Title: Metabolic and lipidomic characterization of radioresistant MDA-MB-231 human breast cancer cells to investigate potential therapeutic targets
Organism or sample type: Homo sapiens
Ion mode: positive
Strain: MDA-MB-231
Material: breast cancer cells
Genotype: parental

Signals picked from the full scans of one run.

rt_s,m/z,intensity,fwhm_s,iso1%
17,803.6,7.0e4,9,-
17,1010.5,4.7e4,6,-
17,785.7,4.4e4,9,-
18,782.6,3.6e4,6,-
18,1012.3,9.3e4,13,-
18,578.8,3.9e4,11,-
18,819.8,3.8e4,5,-
18,803.1,8.4e4,18,57
18,784.5,4.3e4,4,-
18,1013.6,4.0e4,4,75
18,506.6,1.3e5,13,-
18,732.5,7.0e4,3,-
18,761.6,6.8e4,8,-
18,1013.3,5.6e4,12,-
18,1009.3,3.9e4,6,-
19,720.4,4.2e4,7,-
19,802.3,6.4e4,7,-
19,819.2,5.1e4,1,-
19,788.1,7.1e4,2,-
19,801.5,5.5e4,12,-
19,1011.4,1.1e5,12,-
20,819.0,6.0e4,11,-
20,800.7,5.5e4,9,-
20,507.6,4.8e4,4,-
20,762.6,4.0e4,7,-
20,563.2,5.4e4,9,-
20,786.6,1.2e5,20,-
20,820.1,4.1e4,7,-
21,732.6,6.5e4,2,-
21,595.1,3.5e4,6,-
21,1011.7,1.1e5,1,-
21,758.4,4.1e4,6,-
21,818.6,5.1e4,5,-
21,789.5,3.5e4,3,77
21,786.8,1.3e5,1,-
21,760.6,1.3e5,7,38
22,786.1,6.3e4,2,-
22,800.8,5.6e4,9,-
22,800.3,4.4e4,3,-
22,788.1,7.7e4,4,-
22,1011.1,1.0e5,2,-
22,802.4,6.4e4,7,-
22,761.3,5.8e4,11,58
23,787.3,1.3e5,9,-
23,784.5,4.0e4,5,-
23,803.2,8.0e4,11,-
23,819.1,5.5e4,6,-
23,507.6,5.1e4,5,-
23,786.9,1.5e5,2,57
23,802.6,7.2e4,7,-
23,732.4,4.7e4,1,-
23,801.6,4.4e4,9,-
23,786.2,7.9e4,2,-
23,1010.7,6.1e4,2,-
23,820.2,4.0e4,6,47
23,1012.2,8.5e4,9,-
23,732.5,6.7e4,4,-
23,720.7,3.8e4,3,44
23,804.1,4.8e4,8,-
23,578.3,3.5e4,11,-
24,563.2,5.7e4,6,-
24,594.8,3.9e4,16,-
24,746.5,3.6e4,5,41
24,803.4,5.7e4,1,-
24,802.9,6.7e4,1,-
24,1012.5,7.8e4,4,-
24,801.1,5.5e4,4,-
24,1011.0,1.1e5,4,-
25,734.6,3.7e4,12,-
25,758.5,4.7e4,9,-
25,761.7,4.7e4,1,-
25,720.4,5.1e4,14,48
25,819.7,3.6e4,3,-
25,789.7,3.6e4,5,-
26,786.7,1.4e5,5,-
26,784.9,4.3e4,11,-
26,1011.5,1.1e5,3,-
26,803.5,6.2e4,4,-
26,818.7,4.8e4,3,-
26,733.5,3.6e4,8,-
26,578.7,3.6e4,20,-
26,760.5,1.3e5,8,-
27,563.2,4.9e4,6,-
27,786.7,1.3e5,10,-
27,761.5,7.1e4,7,-
27,802.8,7.1e4,1,-
27,800.9,5.6e4,1,-
27,1009.1,3.6e4,7,101
27,786.2,9.0e4,3,-
28,789.0,5.1e4,13,-
28,594.8,3.8e4,13,-
28,784.5,3.6e4,3,-
28,732.5,7.2e4,10,-
28,1009.4,3.6e4,11,-
28,1013.2,5.4e4,15,-
28,800.9,5.5e4,12,-
28,578.8,3.6e4,9,-
28,1011.2,1.1e5,4,-
29,803.2,7.5e4,2,-
29,1012.5,8.3e4,1,-
29,801.1,6.3e4,8,-
29,720.4,4.2e4,11,-
29,507.6,5.6e4,16,45
29,819.0,5.8e4,8,-
30,786.2,7.3e4,2,-
30,819.1,5.1e4,0,-
30,787.6,1.1e5,10,-
30,1009.6,4.0e4,1,-
30,802.0,4.6e4,9,-
30,746.5,4.0e4,7,54
30,800.2,3.7e4,3,-
30,1013.5,5.0e4,3,-
30,507.7,4.2e4,2,-
30,788.0,9.6e4,4,-
30,563.2,5.0e4,7,49
31,788.0,1.1e5,12,-
31,1012.7,8.3e4,3,-
31,802.5,6.8e4,7,-
31,801.1,5.7e4,10,-
31,759.0,5.0e4,7,-
31,1010.4,5.9e4,9,-
31,818.4,4.3e4,5,-
31,820.2,3.6e4,13,50
31,802.9,8.1e4,11,-
31,819.8,3.8e4,4,-
31,562.9,4.2e4,2,-
31,803.0,7.7e4,2,-
32,784.9,4.1e4,17,-
32,610.7,3.7e4,9,-
32,787.1,1.3e5,8,-
32,1012.1,8.1e4,10,64
32,804.1,5.3e4,9,-
32,804.2,4.4e4,3,-
32,803.9,6.0e4,10,-
33,506.6,1.4e5,7,-
33,787.4,1.2e5,3,-
33,595.0,3.8e4,8,-
33,802.9,7.3e4,8,-
33,788.6,6.8e4,6,-
33,758.2,3.8e4,3,-
33,594.7,3.8e4,9,-
33,563.2,5.2e4,5,-
33,819.0,6.5e4,7,-
34,818.6,5.5e4,5,-
34,1011.2,1.2e5,11,-
34,784.9,3.8e4,15,-
34,1012.5,8.3e4,3,-
34,1011.5,1.2e5,4,-
34,803.4,6.9e4,2,-
35,786.0,6.6e4,1,-
35,760.6,1.2e5,6,-
35,759.3,3.9e4,9,-
35,802.7,8.1e4,11,-
35,684.0,3.5e4,1,-
35,782.6,3.9e4,7,-
36,761.5,6.5e4,5,-
36,788.7,6.6e4,8,-
36,732.5,6.5e4,7,-
36,801.6,4.7e4,3,-
36,786.6,1.2e5,4,-
36,784.7,3.8e4,9,-
36,895.5,3.7e4,11,65
36,788.9,5.6e4,4,-
37,563.2,4.7e4,4,-
37,804.1,4.6e4,11,55
37,746.6,3.9e4,3,-
38,760.0,6.1e4,1,-
38,1010.6,5.2e4,8,-
38,1011.5,1.1e5,5,-
38,578.6,3.6e4,5,53
38,720.5,4.6e4,8,-
38,819.0,6.4e4,12,-
38,801.1,6.2e4,10,-
38,788.9,5.3e4,10,52
39,803.2,8.1e4,7,-
39,786.6,1.3e5,17,-
39,819.2,5.3e4,3,-
39,563.0,4.2e4,2,-
39,788.4,6.8e4,1,46
39,733.5,3.8e4,8,-
39,819.7,3.7e4,1,-
39,802.3,7.3e4,7,-
39,594.6,4.2e4,6,49
39,1012.6,9.3e4,3,53
40,1010.7,5.8e4,2,-
40,761.3,5.7e4,4,-
40,820.0,4.1e4,9,-
40,1011.5,1.2e5,2,-
40,800.4,4.9e4,6,-
40,758.6,4.6e4,11,-
40,732.6,6.4e4,6,-
40,760.7,9.6e4,1,-
40,1013.4,6.1e4,12,-
40,789.4,3.6e4,1,-
40,818.5,3.9e4,2,-
41,1010.4,4.7e4,10,-
41,786.1,6.8e4,2,-
41,804.2,4.4e4,4,40
41,1011.4,1.1e5,2,86
41,563.4,3.7e4,2,-
